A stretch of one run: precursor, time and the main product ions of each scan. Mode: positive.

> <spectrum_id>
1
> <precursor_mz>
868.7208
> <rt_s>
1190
m/z	Int. (%)
81.070	7
95.086	16
109.100	8
123.115	8
135.116	5
233.190	7
235.206	10
239.237	12
313.275	19
473.365	6
477.360	8
481.389	23
491.374	48
492.377	9
495.406	100
496.409	20
503.406	5
505.388	12
509.421	14
543.439	14
547.472	73
548.475	17
559.437	24
560.445	7
563.469	11
577.448	12
633.543	13
729.603	14
747.628	7
748.612	6
761.632	7
797.667	10
799.684	55
800.686	15
815.678	16
816.684	7

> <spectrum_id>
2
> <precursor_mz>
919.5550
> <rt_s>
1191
m/z	Int. (%)
531.241	5
591.261	77
592.269	15
677.301	14
678.307	4
919.558	100

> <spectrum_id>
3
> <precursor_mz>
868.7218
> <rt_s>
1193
m/z	Int. (%)
95.085	11
109.101	11
121.102	5
123.117	6
147.117	5
233.189	5
235.205	9
239.235	10
309.242	5
313.273	12
473.361	7
481.391	8
491.372	43
492.374	8
495.404	100
496.407	19
503.406	7
505.389	18
509.418	18
510.426	5
543.441	17
547.472	81
548.474	20
559.436	24
560.436	6
563.467	11
577.445	10
633.543	9
729.601	10
747.609	5
761.625	9
797.662	8
799.678	47
800.683	17
815.673	15
816.676	6

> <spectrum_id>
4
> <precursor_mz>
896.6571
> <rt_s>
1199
m/z	Int. (%)
125.101	5
153.091	12
171.079	9
193.087	11
197.133	7
237.124	9
241.122	6
265.160	10
283.168	15
293.155	45
294.156	9
295.170	4
311.166	100
312.170	9
329.175	25
465.301	6
483.309	25
563.470	9
573.394	7
591.412	9

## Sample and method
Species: Euphorbia cyparissias
Acquired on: Maxis II q-TOF
Preparation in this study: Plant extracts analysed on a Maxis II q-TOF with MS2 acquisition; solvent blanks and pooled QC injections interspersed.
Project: Various plant parts
Tags: Euphorbia, LC-MS
Accession: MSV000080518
